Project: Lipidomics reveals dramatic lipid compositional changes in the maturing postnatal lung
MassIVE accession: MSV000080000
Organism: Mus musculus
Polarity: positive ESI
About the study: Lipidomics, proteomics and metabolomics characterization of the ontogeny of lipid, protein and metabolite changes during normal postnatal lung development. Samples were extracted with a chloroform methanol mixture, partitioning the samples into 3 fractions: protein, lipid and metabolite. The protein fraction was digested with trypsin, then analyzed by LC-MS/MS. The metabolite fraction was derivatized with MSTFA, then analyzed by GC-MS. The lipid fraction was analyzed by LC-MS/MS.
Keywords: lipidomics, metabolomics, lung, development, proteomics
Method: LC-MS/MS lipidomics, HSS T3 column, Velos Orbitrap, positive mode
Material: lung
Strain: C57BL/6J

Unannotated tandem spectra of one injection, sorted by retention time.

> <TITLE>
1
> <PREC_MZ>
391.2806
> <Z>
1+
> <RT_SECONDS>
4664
Mass	RA
113.0849	364
148.9286	926
167.0706	193
233.0881	25
261.0672	219
279.1247	999
331.2585	32
334.3426	35
373.2339	127
374.2620	28

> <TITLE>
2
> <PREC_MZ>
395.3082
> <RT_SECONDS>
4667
Mass	RA
151.1646	78
225.1391	65
283.0208	66
307.2979	58
335.2432	376
337.2834	112
359.2709	190
361.3800	72
377.2769	999
378.2862	261

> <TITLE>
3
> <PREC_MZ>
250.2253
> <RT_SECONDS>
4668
Mass	RA
138.0540	999
140.1307	234
153.0688	330
178.1682	611
179.0967	265
190.1954	354
193.1887	534
193.8768	36
232.1535	199
233.0917	145

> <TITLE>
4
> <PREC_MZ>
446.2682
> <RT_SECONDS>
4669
Mass	RA
289.0982	35
342.0603	48
386.2730	58
388.1145	63
404.3537	54
411.2773	50
428.2543	200
429.4421	592
430.0468	999
430.8403	140

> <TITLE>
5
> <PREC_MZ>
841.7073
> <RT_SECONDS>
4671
Mass	RA
184.0077	999
496.5594	55
656.6848	70
756.5558	239
781.7317	56
782.7007	306
783.6921	39
794.6272	59
823.7378	489
824.7212	90

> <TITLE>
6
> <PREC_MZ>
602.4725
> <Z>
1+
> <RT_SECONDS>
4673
Mass	RA
491.4207	90
503.4751	109
510.3177	91
542.4304	191
544.5021	209
545.3948	143
566.4706	113
584.4832	999
585.3120	318
594.0471	95

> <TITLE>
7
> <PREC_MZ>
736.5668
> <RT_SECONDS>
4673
Mass	RA
184.0720	999
185.0755	246
186.0762	105

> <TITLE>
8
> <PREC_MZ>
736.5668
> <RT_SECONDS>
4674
Mass	RA
184.0021	999
185.0631	312
186.0692	142
439.4198	153
519.4177	125
547.5282	51
663.5214	128
701.4626	56
718.5796	129
719.6403	72

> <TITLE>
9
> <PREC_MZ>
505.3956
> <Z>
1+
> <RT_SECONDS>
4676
Mass	RA
411.3153	90
417.1482	132
429.2177	133
445.2187	313
446.3247	128
447.2907	180
469.4708	106
487.4687	999
488.2991	243
505.3992	232

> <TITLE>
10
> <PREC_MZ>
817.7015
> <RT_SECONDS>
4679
Mass	RA
184.0015	999
184.9493	160
186.0161	37
676.6046	47
758.0052	25
759.6958	24
774.4167	20
799.7316	217
800.6445	67

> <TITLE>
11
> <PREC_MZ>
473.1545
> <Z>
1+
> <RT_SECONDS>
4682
Mass	RA
103.0746	112
116.9672	190
134.9774	41
167.1520	25
195.0345	999
237.0811	379
305.0915	20
361.1532	121
417.2157	175

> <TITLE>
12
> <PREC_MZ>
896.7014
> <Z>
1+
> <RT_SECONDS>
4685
Mass	RA
183.9925	411
551.4895	999
575.5184	189
577.5874	112
597.5450	146
599.5225	271
601.4768	98
623.5536	466
878.5631	121
879.8014	861

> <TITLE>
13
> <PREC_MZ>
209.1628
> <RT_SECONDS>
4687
Mass	RA
126.1373	58
140.1669	56
149.1619	224
151.1081	156
152.1004	999
163.0972	109
167.1282	103
181.2029	71
191.1141	842
192.1385	323

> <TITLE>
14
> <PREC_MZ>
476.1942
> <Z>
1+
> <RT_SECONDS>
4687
Mass	RA
100.1114	985
149.0436	913
167.0544	325
221.0828	883
225.0412	999
239.0934	495
295.1017	588
299.0598	778
369.1187	310
417.8571	299

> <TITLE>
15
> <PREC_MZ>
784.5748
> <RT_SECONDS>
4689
Mass	RA
184.0408	999
185.0434	46
601.5986	37
643.7198	107
724.8411	65
725.6420	467
726.6522	211
749.7484	45
766.6991	132
767.7188	64

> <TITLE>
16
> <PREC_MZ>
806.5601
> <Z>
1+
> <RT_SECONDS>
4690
Mass	RA
184.0121	999
665.5978	113
682.7506	431
683.7701	105
746.6313	109
747.5084	304
748.4835	919
749.5189	73
788.5750	295
789.4407	60

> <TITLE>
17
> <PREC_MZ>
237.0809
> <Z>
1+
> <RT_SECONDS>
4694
Mass	RA
116.9672	999
117.9706	438
154.1473	25
175.1434	23
178.1211	97
195.0347	498
196.0378	906
210.1770	26

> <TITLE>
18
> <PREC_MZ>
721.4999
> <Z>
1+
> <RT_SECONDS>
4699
Mass	RA
184.0532	999
185.0598	86
461.3257	80
537.5783	177
551.4986	110
597.6096	117
661.4802	258
663.5061	88
703.5509	499
704.4930	152

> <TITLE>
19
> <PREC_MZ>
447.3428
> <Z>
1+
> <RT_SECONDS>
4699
Mass	RA
85.0842	228
99.0729	189
141.0591	587
142.0658	351
149.0647	98
289.1085	664
290.1583	999
307.1345	166
308.2172	290
430.3261	124

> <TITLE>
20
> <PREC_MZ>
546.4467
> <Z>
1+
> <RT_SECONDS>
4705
Mass	RA
447.4022	821
472.5227	56
486.3516	94
488.3462	198
510.7607	79
511.4454	141
528.3915	652
529.4112	999
530.5258	65
537.8761	70

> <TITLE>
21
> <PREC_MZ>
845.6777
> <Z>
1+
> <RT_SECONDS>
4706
Mass	RA
184.0156	999
185.0497	146
186.0742	34
524.5719	40
548.5938	35
600.5499	37
704.7455	28
786.6511	27
827.6321	223
828.8080	101

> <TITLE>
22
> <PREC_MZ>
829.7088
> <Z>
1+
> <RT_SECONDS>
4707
Mass	RA
183.9735	999
646.5710	22
688.7723	62
769.7672	45
770.6167	122
771.5568	87
811.7135	390
812.6605	25

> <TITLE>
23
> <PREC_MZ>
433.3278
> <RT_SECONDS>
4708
Mass	RA
127.0506	586
141.0969	678
275.0901	838
289.1183	996
293.1989	280
307.1624	216
320.9062	999
322.9118	849
415.2717	411
416.2286	375

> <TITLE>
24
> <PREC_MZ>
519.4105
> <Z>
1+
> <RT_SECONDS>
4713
Mass	RA
95.0849	497
100.1118	999
109.1004	594
123.0788	563
144.8860	381
178.2099	385
181.0830	452
195.0979	525
224.8964	385
447.2888	911

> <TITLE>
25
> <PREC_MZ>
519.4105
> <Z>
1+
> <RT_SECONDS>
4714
Mass	RA
365.8535	68
443.3821	138
445.4460	117
447.3402	66
459.2293	197
461.3131	241
477.1832	93
483.4989	141
501.4792	999
502.4435	168

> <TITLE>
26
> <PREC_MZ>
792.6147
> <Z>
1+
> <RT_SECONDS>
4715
Mass	RA
184.1354	46
495.5079	152
519.4589	128
547.4607	72
575.5525	165
651.5074	999
668.7057	41
734.5883	76
774.6362	65
775.6378	48

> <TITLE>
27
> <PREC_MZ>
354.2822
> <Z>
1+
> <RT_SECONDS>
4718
Mass	RA
103.0396	999
175.0052	661
266.9156	54
336.3747	72
337.1855	303

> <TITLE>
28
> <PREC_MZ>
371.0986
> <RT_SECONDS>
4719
Mass	RA
116.9673	372
118.9831	29
149.0436	33
192.8959	27
195.0347	999
268.9477	82
285.0077	281
299.0599	34
310.9951	36
355.0672	61

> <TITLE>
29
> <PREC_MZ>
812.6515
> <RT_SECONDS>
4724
Mass	RA
184.0019	999
185.0370	118
524.3290	21
627.6297	39
671.6205	116
728.5714	22
753.4926	143
754.5651	175
794.6505	182
795.6471	82

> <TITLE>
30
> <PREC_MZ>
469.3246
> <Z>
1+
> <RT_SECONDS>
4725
Mass	RA
329.1849	469
330.2327	71
370.3585	78
391.2720	71
395.4149	81
409.3305	255
410.3219	99
411.3259	226
451.3208	999
452.4476	405

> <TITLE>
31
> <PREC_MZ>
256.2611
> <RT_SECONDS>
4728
Mass	RA
128.1032	211
153.0473	104
156.1710	280
196.1201	999
197.2218	185
198.1288	264
199.1178	250
209.9951	110
238.1190	982
239.1267	344

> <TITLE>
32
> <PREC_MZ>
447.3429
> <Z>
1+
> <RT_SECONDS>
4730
Mass	RA
85.0468	201
99.0559	187
141.0624	800
148.9389	53
287.7597	22
289.0568	999
307.1591	361
429.3148	33
430.5002	22
431.1200	57

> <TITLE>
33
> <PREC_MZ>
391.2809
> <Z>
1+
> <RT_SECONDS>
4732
Mass	RA
71.0948	124
113.0317	327
148.9552	917
166.9314	227
221.2306	20
261.0248	206
279.0805	999
331.2393	35
373.2818	80
374.2674	61

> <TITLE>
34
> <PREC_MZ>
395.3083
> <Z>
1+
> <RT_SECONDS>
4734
Mass	RA
109.1321	66
151.1426	79
321.2128	67
335.2074	294
336.1779	78
337.2296	135
359.4204	140
361.2823	65
377.2333	999
378.3095	278

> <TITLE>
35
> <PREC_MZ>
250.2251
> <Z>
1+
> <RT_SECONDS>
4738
Mass	RA
138.0704	999
140.1277	221
153.1419	213
178.1407	482
179.1208	346
190.0993	260
193.0992	482
206.1833	42
232.1144	207
233.2234	160

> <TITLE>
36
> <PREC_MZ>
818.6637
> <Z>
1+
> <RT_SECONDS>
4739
Mass	RA
183.9627	999
185.0043	193
522.4322	83
602.5959	64
664.5212	73
678.6222	98
760.6194	57
761.6071	124
801.6388	277
802.7488	130

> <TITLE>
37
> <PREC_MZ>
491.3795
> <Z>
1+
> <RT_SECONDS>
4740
Mass	RA
293.3022	201
415.2734	126
431.1941	178
432.4575	145
433.3186	362
434.4022	130
455.3736	209
473.3606	999
474.4213	251
482.8149	161

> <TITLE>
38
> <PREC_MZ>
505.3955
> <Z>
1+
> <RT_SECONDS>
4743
Mass	RA
323.1528	99
375.2630	121
395.0973	111
429.3080	142
445.4124	182
447.3243	205
448.4749	118
469.4763	140
487.4187	999
488.3778	515

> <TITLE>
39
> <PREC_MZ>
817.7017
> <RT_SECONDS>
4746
Mass	RA
183.9911	999
185.0344	127
185.9684	64
676.6543	33
677.6462	25
757.6127	28
759.6029	44
775.6055	30
799.6902	266
800.6613	52

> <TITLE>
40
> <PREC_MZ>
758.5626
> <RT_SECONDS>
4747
Mass	RA
183.9517	999
281.0408	103
429.0938	55
503.0421	58
575.4869	28
698.4370	51
699.4695	108
700.5529	36
740.3572	112
741.5099	29

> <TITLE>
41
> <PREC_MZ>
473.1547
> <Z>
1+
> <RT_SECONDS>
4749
Mass	RA
103.0746	115
116.9671	173
167.1535	34
195.0346	999
230.8524	21
237.0813	363
319.1075	22
361.1528	149
417.2169	206

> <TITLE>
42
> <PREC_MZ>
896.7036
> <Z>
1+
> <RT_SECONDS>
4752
Mass	RA
183.9949	621
551.5281	995
575.5239	262
597.5540	109
599.5217	354
601.5056	91
623.5776	322
837.6470	92
879.1433	91
879.7726	999

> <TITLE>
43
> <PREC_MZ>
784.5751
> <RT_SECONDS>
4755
Mass	RA
184.0100	999
184.9551	68
601.6693	128
643.5939	109
724.4377	103
725.5267	738
726.5818	470
749.6088	53
766.7305	202
767.5388	66

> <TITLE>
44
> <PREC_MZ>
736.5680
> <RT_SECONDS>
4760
Mass	RA
184.0722	999
185.0757	249
186.0763	104

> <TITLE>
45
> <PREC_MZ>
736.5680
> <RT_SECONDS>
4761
Mass	RA
183.9751	999
184.9613	360
186.0126	127
439.3587	99
519.5007	118
663.3556	45
701.6869	51
718.6453	142
719.6024	73
736.5757	210

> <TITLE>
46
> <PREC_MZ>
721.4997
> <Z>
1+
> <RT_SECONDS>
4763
Mass	RA
184.0157	999
185.0424	216
509.5651	137
580.5524	91
597.4976	99
645.5114	105
661.5404	202
663.0846	139
685.6444	102
703.7574	530

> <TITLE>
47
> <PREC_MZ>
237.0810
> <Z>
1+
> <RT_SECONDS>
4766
Mass	RA
113.8716	31
116.9672	672
117.9706	285
128.8413	27
178.1216	72
187.0949	25
195.0348	509
196.0378	999
197.0711	30

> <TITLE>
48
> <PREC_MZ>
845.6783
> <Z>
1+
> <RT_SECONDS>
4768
Mass	RA
183.9771	999
185.0656	172
524.4953	21
785.6390	26
786.6827	48
787.6400	21
827.7244	164
828.7844	87
845.6841	59

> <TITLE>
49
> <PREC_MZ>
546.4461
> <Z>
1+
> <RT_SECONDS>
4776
Mass	RA
447.2708	842
470.3092	122
473.3169	68
486.2872	171
488.3705	252
505.1797	71
511.4630	101
528.3301	655
529.3817	999
535.1296	107

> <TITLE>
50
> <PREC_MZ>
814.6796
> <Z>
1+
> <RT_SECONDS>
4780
Mass	RA
184.0216	999
185.0090	132
629.6263	27
673.5586	92
756.6511	32
771.6346	45
772.5597	21
796.0128	43
796.7085	203
797.6482	28

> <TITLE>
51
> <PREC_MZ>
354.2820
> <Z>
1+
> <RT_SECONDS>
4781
Mass	RA
103.0456	999
175.0621	680
267.0007	28
336.3239	76
337.2278	320

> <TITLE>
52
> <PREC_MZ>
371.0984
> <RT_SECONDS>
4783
Mass	RA
116.9672	158
149.0436	24
159.0139	27
195.0345	999
268.9479	78
285.0077	186
310.9945	90
329.0048	100
353.0411	38
355.0673	176

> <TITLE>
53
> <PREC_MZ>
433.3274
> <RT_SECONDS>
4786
Mass	RA
98.9837	999
149.0222	215
208.9515	173
210.9485	225
212.9449	28
320.9180	33
433.3274	41

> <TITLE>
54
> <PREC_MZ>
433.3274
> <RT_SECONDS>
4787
Mass	RA
85.1007	295
127.0895	574
141.0550	588
275.0502	999
289.0518	868
293.1174	272
307.1581	228
320.8947	945
322.8611	745
415.2670	322

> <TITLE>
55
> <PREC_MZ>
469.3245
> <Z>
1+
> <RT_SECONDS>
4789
Mass	RA
265.1454	99
329.2422	327
330.1466	115
381.2093	113
409.2720	198
410.0752	184
411.2657	195
433.3614	113
451.3726	999
452.3470	489

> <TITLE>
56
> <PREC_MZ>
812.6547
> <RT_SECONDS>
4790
Mass	RA
184.0180	999
185.0496	143
627.6541	72
629.6798	41
671.6617	157
728.5945	37
752.5845	41
753.6750	285
754.6958	201
794.6975	201

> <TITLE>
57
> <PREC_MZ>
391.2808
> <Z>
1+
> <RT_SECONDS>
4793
Mass	RA
71.0453	89
113.0580	339
148.9556	875
167.0105	216
261.0117	231
279.0924	999
331.1599	51
334.2696	30
373.2881	73
374.3149	49

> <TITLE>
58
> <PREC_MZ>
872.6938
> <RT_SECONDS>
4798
Mass	RA
183.9925	562
185.0823	142
551.4769	256
573.5146	103
575.4706	529
577.4789	155
599.4894	588
601.5119	111
854.8561	145
855.7345	999

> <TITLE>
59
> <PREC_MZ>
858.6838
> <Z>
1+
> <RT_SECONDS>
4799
Mass	RA
184.0361	999
196.1797	62
601.6515	40
602.5160	42
717.7328	93
798.7441	72
799.5658	214
814.3768	40
840.9374	139
841.8849	43

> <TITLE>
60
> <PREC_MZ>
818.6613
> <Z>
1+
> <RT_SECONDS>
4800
Mass	RA
183.9736	999
184.9983	162
520.5610	54
548.5776	59
602.5581	99
663.8749	53
678.7174	58
776.6042	55
801.7070	137
802.7332	108

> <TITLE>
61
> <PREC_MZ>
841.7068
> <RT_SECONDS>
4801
Mass	RA
184.0020	999
495.5547	43
496.5827	55
658.6083	83
756.6254	567
781.6506	64
782.5974	601
783.6105	56
823.7915	358
824.7762	175

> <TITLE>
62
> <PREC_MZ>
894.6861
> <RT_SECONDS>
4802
Mass	RA
184.0943	647
549.4379	389
621.6315	161
711.7253	178
809.6982	193
834.7137	161
835.6135	999
836.6823	219
877.0790	399
877.8165	724

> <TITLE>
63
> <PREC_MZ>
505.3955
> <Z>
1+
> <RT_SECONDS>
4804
Mass	RA
281.0855	140
363.2616	113
364.2865	137
429.2046	170
445.4082	138
446.5142	185
447.2961	330
469.3971	169
487.4211	999
488.3687	369

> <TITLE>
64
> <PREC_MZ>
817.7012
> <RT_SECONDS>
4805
Mass	RA
183.9544	999
184.8972	160
186.0036	41
676.5601	46
757.6038	22
758.6106	25
759.5663	32
775.5674	30
799.6521	241
800.5281	52

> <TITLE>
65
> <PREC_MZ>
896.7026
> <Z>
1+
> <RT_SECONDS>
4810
Mass	RA
183.9890	578
551.4905	755
575.6465	209
577.6136	117
599.5998	262
623.4773	297
811.6896	117
861.6868	115
878.7861	109
879.8053	999

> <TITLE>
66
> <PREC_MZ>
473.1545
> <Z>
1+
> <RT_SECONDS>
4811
Mass	RA
100.1112	28
103.0748	125
116.9672	164
123.0792	22
167.1534	29
195.0345	999
237.0811	407
305.0929	38
361.1533	160
417.2154	241

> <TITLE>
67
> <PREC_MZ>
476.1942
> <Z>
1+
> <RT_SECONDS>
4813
Mass	RA
100.1115	966
133.0848	290
149.0437	706
221.0829	892
225.0410	999
239.0921	504
281.0509	287
295.1026	495
299.0584	751
417.8525	426

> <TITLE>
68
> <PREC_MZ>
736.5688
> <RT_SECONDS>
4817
Mass	RA
184.0721	999
185.0756	257
186.0764	110
736.5614	25

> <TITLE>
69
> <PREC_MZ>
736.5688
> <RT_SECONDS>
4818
Mass	RA
184.0017	999
184.9846	332
186.0289	133
519.5222	146
547.5310	56
595.5431	57
663.4873	105
701.6116	64
718.5404	205
719.6282	121

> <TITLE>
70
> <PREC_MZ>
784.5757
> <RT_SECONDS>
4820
Mass	RA
184.0078	999
185.1676	42
601.4728	104
643.6976	87
724.0684	48
725.4523	802
726.5309	311
749.6417	50
766.5795	111
767.7767	54

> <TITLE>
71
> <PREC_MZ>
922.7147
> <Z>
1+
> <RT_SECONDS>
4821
Mass	RA
313.2782	99
575.6115	192
577.5848	999
601.6277	139
623.6241	159
625.6322	150
649.5809	423
837.7030	671
904.6580	94
905.8572	803

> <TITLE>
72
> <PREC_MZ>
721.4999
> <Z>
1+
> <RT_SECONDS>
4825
Mass	RA
184.1163	999
185.1881	123
465.4013	106
537.6228	117
580.6696	80
597.5375	160
661.5145	245
663.5183	85
703.5704	728
704.4589	134

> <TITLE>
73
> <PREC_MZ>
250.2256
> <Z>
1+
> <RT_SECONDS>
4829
Mass	RA
138.0796	999
140.0986	215
153.1793	323
178.0900	544
179.0691	330
190.1124	329
192.2041	78
193.1235	540
232.1290	195
233.1550	121

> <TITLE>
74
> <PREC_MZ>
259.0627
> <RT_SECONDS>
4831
Mass	RA
147.0669	291
185.0474	216
197.1473	182
199.0735	334
200.1646	175
202.2280	138
216.2156	138
231.2862	231
241.1645	999
242.0992	377

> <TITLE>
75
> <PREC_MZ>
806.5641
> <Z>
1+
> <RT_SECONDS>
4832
Mass	RA
184.0175	999
420.3058	76
623.6166	207
665.5588	218
682.7521	845
683.7308	140
747.5953	620
748.5503	866
788.6121	216
789.7042	127

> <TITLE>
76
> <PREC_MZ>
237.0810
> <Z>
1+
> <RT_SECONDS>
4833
Mass	RA
116.9673	583
117.9706	282
119.8797	24
134.9780	62
135.9819	46
178.1213	40
195.0346	525
196.0379	999
211.8388	24

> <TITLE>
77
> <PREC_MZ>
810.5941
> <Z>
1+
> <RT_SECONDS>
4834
Mass	RA
183.9869	908
537.5422	119
551.4688	64
627.5559	106
669.6378	54
750.6095	121
751.5387	999
752.5258	380
792.5553	62
793.6162	55

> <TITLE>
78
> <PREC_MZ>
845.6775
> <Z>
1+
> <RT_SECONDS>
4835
Mass	RA
184.0617	999
184.9893	159
186.0064	22
524.5093	23
600.6400	25
660.7673	27
785.6456	23
786.6083	21
827.7711	145
828.7798	76

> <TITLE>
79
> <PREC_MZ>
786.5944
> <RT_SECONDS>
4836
Mass	RA
184.0100	999
185.1530	36
645.5428	108
727.6007	44
728.6044	41
743.5823	89
768.5952	121
769.5283	44

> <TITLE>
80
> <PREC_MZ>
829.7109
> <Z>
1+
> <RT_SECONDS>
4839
Mass	RA
183.9677	999
688.6819	66
769.6779	51
770.4965	120
771.5292	46
811.7374	298

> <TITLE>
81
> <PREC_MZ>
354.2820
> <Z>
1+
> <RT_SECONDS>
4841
Mass	RA
103.0647	999
175.0339	628
266.9678	34
336.2915	75
337.1702	296

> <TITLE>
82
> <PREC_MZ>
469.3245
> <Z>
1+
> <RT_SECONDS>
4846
Mass	RA
329.0968	719
330.2176	117
339.1382	111
351.2333	112
409.3041	428
411.2788	263
433.3380	128
435.4384	102
451.2423	999
452.3568	298

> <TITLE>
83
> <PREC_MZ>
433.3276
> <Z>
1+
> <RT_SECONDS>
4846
Mass	RA
98.9837	999
149.0223	250
208.9518	125
210.9486	200
433.3269	26

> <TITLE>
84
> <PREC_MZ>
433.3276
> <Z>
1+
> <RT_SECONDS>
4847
Mass	RA
127.0060	495
141.1171	459
149.0231	167
275.0911	969
289.0837	999
293.0789	314
307.1826	226
320.8682	833
322.8390	399
415.2473	324

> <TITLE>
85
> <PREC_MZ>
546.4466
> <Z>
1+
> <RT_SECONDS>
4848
Mass	RA
295.1593	56
405.2242	71
414.3560	61
447.3365	598
458.4911	73
486.3344	163
488.3149	186
511.5897	53
528.4244	622
529.3698	999

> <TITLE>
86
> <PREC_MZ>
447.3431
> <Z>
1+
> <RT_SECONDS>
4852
Mass	RA
99.1138	156
141.0496	709
149.0275	58
289.0300	999
307.1147	304
429.3681	29
431.1022	58

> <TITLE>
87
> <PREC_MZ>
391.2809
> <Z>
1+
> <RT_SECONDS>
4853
Mass	RA
71.0851	121
113.0739	359
148.9565	999
166.9448	211
261.0023	193
279.0997	845
331.2189	27
333.1568	21
373.2801	121
374.2371	25

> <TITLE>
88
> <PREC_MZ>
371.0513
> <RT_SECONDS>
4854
Mass	RA
116.9673	149
159.0139	35
195.0347	999
268.9479	75
285.0078	170
310.9946	93
329.0049	95
353.0419	43
355.0675	172
371.0524	53

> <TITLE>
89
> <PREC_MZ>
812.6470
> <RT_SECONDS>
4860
Mass	RA
183.9986	999
184.9784	134
671.5697	122
728.6240	84
752.6549	53
753.5901	259
754.5890	139
769.5410	69
794.6298	210
795.5948	58

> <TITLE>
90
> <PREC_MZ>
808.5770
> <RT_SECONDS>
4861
Mass	RA
184.0144	642
392.3721	66
625.6087	181
667.6652	120
684.6368	125
748.7834	122
749.5348	999
750.5569	753
790.5540	152
791.6603	77

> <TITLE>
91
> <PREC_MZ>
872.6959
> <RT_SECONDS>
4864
Mass	RA
183.9993	454
185.0014	91
551.6033	207
573.5481	103
575.5575	467
577.5722	99
599.4866	508
837.7045	104
855.0695	125
855.7603	999

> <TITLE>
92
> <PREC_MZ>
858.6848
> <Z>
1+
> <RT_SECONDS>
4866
Mass	RA
183.9978	999
601.6388	53
675.7823	64
717.7625	173
798.5713	106
799.6003	301
822.9854	49
840.1821	60
840.8009	135
841.7731	86

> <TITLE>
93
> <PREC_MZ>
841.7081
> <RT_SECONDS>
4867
Mass	RA
183.9842	999
184.8702	40
495.4301	47
496.4894	60
656.6594	96
658.6207	79
756.6260	749
782.5096	659
823.6373	373
824.6665	105

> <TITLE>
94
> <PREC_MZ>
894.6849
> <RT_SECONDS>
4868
Mass	RA
183.9913	493
549.4928	333
575.5898	184
621.6216	131
711.7076	190
809.7153	273
834.6362	153
835.6493	999
876.7661	160
877.7958	443

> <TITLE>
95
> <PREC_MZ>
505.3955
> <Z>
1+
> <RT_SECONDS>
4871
Mass	RA
281.1503	157
305.1833	92
364.3146	160
443.3668	100
445.2686	237
447.3043	286
448.3207	100
487.4734	999
488.3469	311
489.3111	193

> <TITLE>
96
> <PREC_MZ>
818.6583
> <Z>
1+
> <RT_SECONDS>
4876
Mass	RA
183.9744	999
185.0101	70
519.4055	59
521.4001	54
547.5035	35
601.5417	120
677.5178	85
760.4889	35
800.7002	108
801.7676	114

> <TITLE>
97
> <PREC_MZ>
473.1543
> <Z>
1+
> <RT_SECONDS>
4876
Mass	RA
103.0747	89
116.9673	232
167.1527	24
195.0346	999
237.0814	252
305.0935	23
361.1533	150
417.2168	162

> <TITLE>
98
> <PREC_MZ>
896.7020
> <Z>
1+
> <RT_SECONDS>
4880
Mass	RA
183.9652	537
551.4888	788
575.6160	217
577.6164	130
597.5015	101
599.5990	314
623.5588	280
811.7247	97
837.6777	107
879.8136	999

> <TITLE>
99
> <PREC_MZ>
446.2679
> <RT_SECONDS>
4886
Mass	RA
227.1328	28
341.0583	39
342.0345	43
386.3093	73
388.3200	63
390.3321	38
411.2885	60
428.3853	226
429.3459	210
430.0773	999

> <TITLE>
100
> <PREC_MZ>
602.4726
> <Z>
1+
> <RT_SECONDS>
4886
Mass	RA
95.0849	534
100.1116	999
109.1009	560
122.0076	367
123.0792	443
186.2302	357
193.0314	352
353.6660	358
438.3037	392
526.1094	347
